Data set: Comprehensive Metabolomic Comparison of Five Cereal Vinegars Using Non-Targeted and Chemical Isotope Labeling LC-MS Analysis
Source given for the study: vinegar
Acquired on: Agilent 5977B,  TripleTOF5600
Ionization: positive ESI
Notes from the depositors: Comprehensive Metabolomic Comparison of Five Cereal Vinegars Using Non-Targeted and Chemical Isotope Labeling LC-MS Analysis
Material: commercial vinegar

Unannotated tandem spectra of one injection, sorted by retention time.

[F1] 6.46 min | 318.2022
56.941 5
60.048 8
72.083 26
86.096 4
87.054 7
114.092 11
123.050 4
132.101 5
147.061 4
159.091 11
159.112 100
161.105 5
186.093 5
187.109 12
200.119 5
228.070 7
272.108 10
272.181 28

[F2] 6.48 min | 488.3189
70.068 12
112.084 36
173.126 30
181.105 53
199.118 64
222.149 75
227.107 17
245.106 26
261.138 100
279.137 42
291.088 38
358.213 53
375.251 33
398.108 22
470.083 49
470.156 24
470.194 37
471.295 49

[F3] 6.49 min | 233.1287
70.072 3
72.939 4
78.036 7
104.050 16
106.062 6
119.059 4
123.030 12
143.014 5
143.064 3
148.041 32
149.049 11
150.054 47
175.052 7
176.064 4
187.119 5
189.067 26
190.073 66
233.131 100

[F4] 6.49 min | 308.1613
80.052 13
106.052 10
107.062 37
133.078 17
149.072 79
161.072 19
161.089 26
171.091 15
174.095 17
176.086 17
177.063 40
188.082 19
200.070 12
218.112 8
244.139 27
244.159 24
290.147 100
308.165 53

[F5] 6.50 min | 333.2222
74.062 18
84.046 19
86.098 100
87.100 16
102.054 11
128.112 16
130.051 21
143.126 12
148.059 22
158.117 83
187.143 9
188.145 38
202.123 14
215.136 12
219.135 24
220.136 41
315.142 19
315.183 9

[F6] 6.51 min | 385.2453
70.067 66
72.085 44
84.044 18
86.094 9
86.101 9
110.069 25
116.077 26
143.121 23
155.082 16
171.110 19
171.119 8
183.152 100
211.147 88
216.018 14
270.195 11
310.217 11
349.129 24
385.245 50

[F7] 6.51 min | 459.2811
70.072 8
84.087 8
86.094 8
130.085 100
185.101 17
186.091 10
189.115 10
212.094 11
213.164 11
240.096 14
241.075 23
243.159 36
243.168 81
271.161 58
327.127 10
413.149 15
413.170 7
441.250 15

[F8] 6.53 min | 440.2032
136.078 10
144.097 30
144.109 15
172.082 22
196.087 23
211.150 18
213.129 24
231.127 25
231.146 19
293.117 53
312.139 15
325.181 15
353.171 23
394.182 16
422.112 26
422.180 17
422.228 26
440.204 100

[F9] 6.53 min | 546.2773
74.062 12
86.098 12
116.075 11
148.061 12
185.092 33
187.144 32
247.143 12
261.121 17
266.074 17
268.130 94
268.169 17
286.136 74
353.238 19
381.209 100
381.225 38
399.233 59
430.152 16
528.207 18

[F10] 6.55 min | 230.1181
50.018 5
51.026 9
56.968 11
70.068 13
77.041 39
79.057 22
86.100 21
91.053 9
103.056 40
105.071 100
108.044 15
115.056 8
128.062 19
129.072 56
157.068 6
160.093 6
167.072 10
184.078 88

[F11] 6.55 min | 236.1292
94.061 9
114.947 14
115.961 14
116.990 10
120.080 10
122.058 21
136.062 11
144.088 15
145.970 15
146.056 12
147.050 12
157.087 12
165.079 16
166.091 16
190.098 35
193.074 35
218.108 19
236.133 100

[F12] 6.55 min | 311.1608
53.040 3
69.072 3
72.082 3
77.041 10
81.035 6
86.091 3
96.046 5
108.046 21
136.039 100
156.100 4
193.040 6
207.025 10
207.036 10
223.063 9
247.077 10
267.142 25
293.143 11
311.158 73

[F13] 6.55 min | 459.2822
72.083 7
84.082 13
86.097 10
118.074 5
129.066 4
129.105 4
130.086 100
188.091 6
189.133 21
209.089 7
229.160 4
243.169 72
266.111 8
269.080 8
271.172 46
281.035 4
282.104 6
370.237 14

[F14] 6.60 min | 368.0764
86.010 16
86.098 100
132.019 9
142.069 20
146.060 9
155.113 10
161.070 8
174.020 23
177.049 8
182.065 14
183.109 18
199.100 7
200.073 25
219.073 8
254.984 15
255.113 8
322.149 9
368.072 40

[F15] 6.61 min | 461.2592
69.071 5
69.081 4
70.069 5
86.096 53
87.059 5
128.105 8
130.048 8
130.090 2
132.059 2
148.049 4
148.060 22
173.130 87
179.083 8
189.117 16
201.123 50
261.142 100
314.208 13
415.200 6

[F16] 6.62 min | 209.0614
56.969 46
70.068 9
77.042 29
84.048 15
91.052 34
112.061 17
113.071 23
115.057 12
123.054 12
131.006 44
135.090 6
145.006 46
151.085 7
152.092 27
157.066 7
163.023 21
165.074 14
181.131 100

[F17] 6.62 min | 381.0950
78.044 17
124.980 16
145.028 43
192.067 20
197.963 7
197.984 27
206.071 20
220.108 28
233.018 43
243.009 7
264.135 15
281.009 16
282.135 16
282.146 88
335.163 100
363.129 36

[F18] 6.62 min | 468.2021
70.069 5
86.099 2
121.067 20
129.076 2
130.053 2
147.079 7
156.079 4
185.078 5
207.114 4
213.125 13
216.104 7
244.132 23
336.154 6
348.110 4
348.136 25
378.132 5
450.147 3
468.208 100

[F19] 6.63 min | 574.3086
72.081 26
132.105 23
157.092 13
157.106 9
189.120 41
243.173 11
248.096 8
270.101 17
288.126 9
288.189 100
422.177 7

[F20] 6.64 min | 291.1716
53.042 2
56.965 2
68.053 2
70.067 17
84.081 3
86.093 9
96.081 2
98.098 100
132.084 10
133.051 17
147.082 5
149.064 4
156.070 4
157.079 5
185.066 3
245.060 5
245.126 10
273.128 7

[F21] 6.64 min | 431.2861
69.072 19
72.085 31
84.083 19
86.099 100
130.085 16
185.166 94
199.183 12
213.160 59
215.106 16
219.120 17
219.136 23
226.123 30
236.073 9
237.048 9
260.141 9
326.237 30
341.054 10
413.207 23

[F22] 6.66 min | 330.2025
55.058 23
57.060 7
72.083 100
114.089 24
142.087 8
164.099 15
177.053 11
178.061 7
189.122 34
192.098 29
192.111 10
206.081 6
241.153 17
257.110 10
284.139 11
312.115 6
312.143 9
312.158 19

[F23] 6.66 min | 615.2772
70.066 27
129.064 12
136.075 11
233.125 100
233.139 50
240.100 23
261.123 52
337.145 30
337.156 29
358.074 21
376.185 45
472.211 41
472.230 22
500.192 13
500.222 42
500.240 13
597.207 28
615.269 93

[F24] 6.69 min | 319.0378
72.939 5
86.100 7
91.054 7
136.078 8
148.079 8
149.010 10
162.098 12
167.068 6
182.085 9
187.122 7
195.066 11
195.097 7
209.042 12
237.088 7
273.029 100
301.108 14
301.125 6
301.158 8

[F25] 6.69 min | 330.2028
55.058 13
72.083 100
86.099 5
114.092 19
135.037 7
146.034 7
177.051 6
178.058 17
189.121 29
192.101 13
216.054 5
228.108 9
257.098 7
278.064 5
294.106 10
312.088 4
312.127 10
314.091 4

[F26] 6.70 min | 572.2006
97.027 6
121.029 100
139.038 60
169.082 4
200.118 5
229.069 5
265.073 91
283.083 86
285.100 11
554.212 23
572.197 15

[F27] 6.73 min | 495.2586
70.071 3
91.056 2
107.050 5
119.051 2
120.080 6
136.075 32
141.105 2
147.044 4
158.093 2
171.113 12
182.085 2
191.116 3
204.140 4
215.098 2
219.111 13
231.123 7
249.160 25
277.152 100

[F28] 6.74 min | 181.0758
50.019 8
53.042 28
54.947 27
60.989 4
77.041 37
79.054 25
95.969 22
107.062 12
125.051 25
126.044 19
127.054 100
128.048 13
135.043 26
135.091 19
145.007 30
154.061 76
166.054 7
179.056 11

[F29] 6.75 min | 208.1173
59.052 17
73.029 4
80.051 12
101.062 100
120.045 14
138.054 10
138.108 43
151.061 8
162.051 11
162.093 6
190.085 18

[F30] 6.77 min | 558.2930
130.065 5
143.072 5
144.081 3
146.060 5
154.067 5
157.091 2
158.097 53
167.072 1
168.081 11
169.090 1
170.098 1
185.107 1
188.071 20
196.080 1
214.087 36
231.113 100

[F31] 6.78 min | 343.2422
69.068 7
70.068 89
86.099 94
87.101 91
91.052 17
101.025 27
116.072 81
123.062 29
146.078 32
166.052 11
191.077 37
192.132 12
193.141 37
199.178 62
200.168 12
200.189 100
253.118 84
279.110 30

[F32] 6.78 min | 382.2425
86.096 31
96.049 21
110.074 100
136.041 44
152.028 29
166.063 61
178.132 73
205.097 34
220.102 21
223.160 53
234.119 33
237.035 51
251.146 49
267.098 31
269.104 23
269.164 59
279.169 56
382.246 98

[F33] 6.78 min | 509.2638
120.082 5
136.070 10
143.069 6
143.078 7
158.097 38
168.080 15
169.077 22
188.071 23
201.046 5
214.083 32
231.113 100
233.120 8
243.066 10
249.164 6
279.099 33
363.168 5
491.156 6
509.270 38

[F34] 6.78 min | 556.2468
143.072 27
158.096 78
159.101 58
188.072 38
189.072 23
191.076 19
192.081 19
214.088 40
215.087 36
231.114 100
232.118 98
307.120 21
308.135 40
325.142 60
326.134 62
326.150 33
366.150 27
556.239 69

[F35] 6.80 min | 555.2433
128.051 3
130.064 5
143.073 6
144.084 4
146.059 8
154.067 3
157.092 4
158.097 60
168.079 15
188.072 20
191.080 28
214.084 25
231.112 100
232.121 5
307.128 20
325.144 59
537.243 4
555.245 3

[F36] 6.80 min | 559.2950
130.064 5
142.071 3
143.072 8
144.074 5
144.086 3
146.063 5
147.070 4
157.088 6
158.096 54
159.100 31
168.081 17
169.081 5
188.070 20
189.073 15
214.085 38
215.091 25
231.114 100
232.116 80

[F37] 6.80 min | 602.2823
130.062 7
143.073 3
144.084 4
146.056 3
154.068 5
158.097 37
167.067 3
168.080 9
169.093 2
170.092 2
188.066 13
196.075 3
198.116 1
214.086 29
231.112 100
245.117 2
372.165 1
584.177 2

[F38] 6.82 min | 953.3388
158.096 16
168.081 4
177.057 2
188.071 5
214.088 16
231.113 100
441.166 2
626.153 3
723.198 2
723.233 3
723.283 5
723.315 4
821.095 4
821.174 7
821.277 5
935.357 6
935.407 4
953.331 81

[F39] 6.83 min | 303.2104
56.968 27
86.099 39
87.101 17
125.032 16
143.036 27
153.023 70
157.132 12
158.136 14
159.090 14
171.035 34
187.045 15
190.127 13
229.105 12
245.073 12
257.058 100
257.110 17
285.114 13
285.154 13

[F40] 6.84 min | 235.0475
56.968 25
70.062 12
71.954 7
72.936 19
84.962 45
102.968 11
116.996 6
123.051 12
125.024 12
134.886 6
143.033 10
143.044 10
147.044 17
148.907 20
153.023 100
171.029 32
217.033 12
220.127 8

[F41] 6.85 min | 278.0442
72.938 85
86.952 25
91.059 33
107.050 74
108.047 21
114.950 22
115.057 22
115.955 81
120.058 22
120.080 26
136.076 88
137.078 100
145.960 37
148.082 25
159.011 82
163.983 26
204.048 29
232.090 52

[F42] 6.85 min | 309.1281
114.998 19
116.992 55
131.001 24
133.009 17
135.005 100
145.030 24
153.024 17
157.040 15
175.056 16
177.052 60
189.052 16
195.058 21
207.061 18
245.123 14
263.120 66
263.172 15
289.127 21
289.139 12

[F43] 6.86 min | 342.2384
69.072 16
70.068 25
73.035 5
86.098 100
116.071 67
145.070 6
165.066 7
175.086 9
191.084 20
192.140 5
198.042 5
199.180 99
227.176 27
229.148 10
296.101 6
307.125 6
307.137 8
325.149 12

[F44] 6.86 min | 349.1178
56.968 32
84.961 25
114.996 11
133.011 11
143.039 47
153.023 100
156.105 17
157.042 13
171.032 58
189.040 31
209.089 9
211.099 20
217.039 80
257.101 46
261.133 17
285.110 10
289.133 13
303.118 33

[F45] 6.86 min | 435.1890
56.967 11
70.065 10
120.075 10
125.027 18
143.037 63
153.023 60
171.034 38
189.043 14
229.105 29
231.100 10
247.125 9
257.056 17
257.069 9
257.106 77
273.140 9
285.095 12
303.107 100
417.196 21

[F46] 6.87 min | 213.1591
56.965 31
91.053 13
94.040 10
115.055 11
121.004 11
121.015 15
125.063 11
135.039 6
139.039 18
140.048 100
148.998 21
149.005 19
150.065 12
152.046 8
155.069 8
167.050 48
167.063 59
196.056 38

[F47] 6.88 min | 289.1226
70.069 12
86.099 10
87.002 13
114.997 100
130.067 10
133.007 50
153.023 7
157.041 18
165.121 7
175.049 17
187.059 7
208.062 7
211.061 8
215.069 9
217.026 10
229.094 8
253.106 17
261.136 8

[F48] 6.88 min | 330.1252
55.058 11
69.073 10
72.083 54
83.980 2
86.098 99
114.999 3
130.063 3
133.005 4
154.053 4
175.053 3
185.075 2
185.166 100
187.087 5
198.046 12
213.158 33
231.170 15
270.117 2
284.093 3

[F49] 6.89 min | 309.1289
69.070 11
114.997 40
116.993 64
131.001 18
133.007 20
135.004 100
145.024 11
175.047 13
175.057 16
177.051 54
195.067 11
207.063 28
217.079 9
245.106 23
261.124 18
263.120 47
291.133 9
309.127 10

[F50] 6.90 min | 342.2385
69.072 8
70.067 17
86.098 100
116.069 44
158.052 2
167.022 3
173.058 3
191.082 7
196.098 4
199.178 86
200.061 3
210.151 6
227.172 26
229.147 3
261.075 4
296.111 3
324.158 4
325.122 4

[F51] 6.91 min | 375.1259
86.098 12
110.978 5
137.061 8
137.069 10
178.074 6
185.167 14
191.084 6
199.092 11
213.104 8
213.161 19
225.102 5
228.119 5
237.099 6
252.960 9
269.055 5
357.153 7
357.193 6
375.130 100

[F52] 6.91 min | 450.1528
55.939 21
156.961 54
156.996 21
158.001 70
171.975 25
176.013 29
183.010 33
204.011 18
213.021 100
226.064 74
262.082 62
272.079 55
288.123 22
290.076 65
318.084 41
404.189 20
432.133 16
450.154 51

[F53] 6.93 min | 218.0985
56.051 17
56.967 47
66.987 39
69.072 79
71.952 28
97.068 11
97.965 11
98.095 31
110.977 47
115.001 19
116.995 51
124.991 76
135.007 41
143.039 11
144.101 61
153.023 100
171.036 22
200.133 33

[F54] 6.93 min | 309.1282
89.041 9
114.997 27
116.992 76
131.004 26
133.006 24
135.004 100
145.025 22
159.037 10
175.057 30
177.051 44
189.052 12
195.061 20
207.060 39
245.104 13
261.128 13
263.122 47
271.113 11
289.119 26

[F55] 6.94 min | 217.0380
56.969 100
69.071 17
71.954 23
71.960 11
81.004 22
84.961 99
91.055 20
98.972 12
107.085 9
110.977 9
112.960 18
129.068 14
143.033 10
143.050 20
144.078 10
153.021 100
171.039 8
173.075 33

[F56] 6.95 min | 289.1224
56.965 8
87.000 8
98.975 4
114.996 100
133.007 45
157.043 8
167.078 11
170.097 9
175.054 29
186.047 7
187.072 5
194.074 7
198.047 5
199.067 5
253.088 4
253.106 14
271.135 9
289.123 20

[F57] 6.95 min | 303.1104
56.967 29
86.096 13
125.028 12
140.065 19
143.034 18
143.047 10
144.101 36
153.020 100
154.061 10
155.049 10
171.046 11
185.019 7
185.104 30
257.102 9
257.109 22
267.022 18
281.000 9
285.172 19

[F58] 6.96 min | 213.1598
66.046 8
79.058 9
86.099 15
91.054 9
121.013 53
123.046 7
135.044 38
137.056 15
140.050 49
149.004 85
150.062 20
150.076 12
167.062 46
181.030 19
184.069 11
196.057 100
198.037 22
211.094 9

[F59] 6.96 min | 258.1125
53.044 21
56.966 25
77.041 29
81.034 100
84.960 38
121.065 35
121.097 10
143.037 9
153.023 60
154.069 17
171.033 16
179.005 14
195.037 10
212.131 18
213.050 13
217.036 38
235.053 11
240.105 17

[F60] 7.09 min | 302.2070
55.058 20
57.059 3
72.037 3
72.083 100
86.098 25
118.090 2
132.102 36
143.118 41
157.137 6
160.077 3
170.077 5
171.113 24
189.129 4
198.113 2
203.139 36
209.060 2
256.093 2
284.129 8

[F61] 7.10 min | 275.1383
56.967 2
70.067 100
72.941 3
86.101 4
105.073 1
130.065 9
132.078 34
144.074 4
169.028 2
169.054 6
175.040 3
187.086 19
188.081 6
189.094 16

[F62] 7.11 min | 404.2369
70.068 7
72.078 8
72.084 10
82.068 6
86.099 5
95.085 5
100.076 71
128.061 11
146.080 100
155.122 5
166.127 10
186.093 6
201.124 8
207.132 16
227.141 18
245.148 88
260.120 5
273.144 35

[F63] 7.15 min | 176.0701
86.094 4
91.049 4
91.058 8
93.058 30
117.060 35
118.064 67
119.065 24
146.057 8
146.093 16
147.066 100
176.069 64

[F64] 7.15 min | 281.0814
56.968 19
91.052 36
96.046 23
108.008 19
121.991 54
122.031 26
149.024 51
150.029 40
151.026 20
153.063 17
166.073 24
170.046 67
179.043 19
189.014 26
235.148 57
253.082 100
263.076 23
265.019 30

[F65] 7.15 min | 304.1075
69.074 17
72.085 11
91.052 11
97.992 34
118.067 24
146.067 12
152.037 31
155.067 12
166.061 34
168.072 16
190.078 12
198.134 19
212.059 100
215.047 13
258.123 29
258.150 11
259.141 18
276.150 15

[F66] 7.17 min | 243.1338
56.053 14
84.046 100
86.098 50
129.069 4
132.102 20
141.066 4
152.108 2
197.129 18
243.137 3

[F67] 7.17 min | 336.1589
51.027 2
77.040 11
91.056 7
93.072 9
103.054 11
121.064 53
139.063 2
156.080 5
167.075 3
184.074 27
185.083 33
186.094 2
198.090 3
212.070 2
216.102 87
249.052 2
305.142 5
336.158 100

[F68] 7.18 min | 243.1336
56.053 15
84.046 100
86.098 48
113.070 1
129.066 4
132.102 20
141.065 3
152.107 2
197.129 18
243.130 3

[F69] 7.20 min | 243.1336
56.053 17
84.046 100
86.098 51
113.072 1
129.066 4
132.102 21
141.067 3
152.106 2
197.128 17
225.123 1
243.134 2

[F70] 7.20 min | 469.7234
84.044 9
86.098 19
132.101 14
174.111 7
197.122 9
197.133 18
212.063 10
235.071 7
243.134 45
253.092 8
263.070 35
281.072 15
322.101 11
392.184 9
408.159 7
436.175 100
454.170 11
454.191 22

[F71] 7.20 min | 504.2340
84.042 3
86.095 4
121.991 3
132.100 7
197.126 24
225.123 4
243.133 34
253.087 6
263.070 33
281.080 13
295.067 3
383.148 3
394.168 3
459.190 3
476.183 3
486.201 8
487.185 100
504.233 5

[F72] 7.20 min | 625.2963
84.045 2
86.098 4
132.102 7
197.128 18
235.072 3
243.135 41
253.084 6
263.068 16
281.079 8
383.153 7
383.182 3
394.154 2
404.133 2
459.166 3
487.185 100
505.197 72
523.206 54
625.288 8

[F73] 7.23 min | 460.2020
167.033 7
172.098 7
179.118 11
189.071 8
197.131 9
218.078 50
243.137 18
269.092 13
287.099 18
308.117 15
308.135 10
376.182 8
394.188 18
414.181 11
422.185 100
422.206 16
442.170 7
460.204 19

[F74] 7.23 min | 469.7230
84.047 6
86.099 9
121.992 6
132.105 13
168.068 5
197.129 27
212.054 10
243.132 26
253.093 8
263.071 26
265.085 6
281.073 21
322.115 12
392.181 13
408.158 19
436.175 100
452.141 7
454.188 22
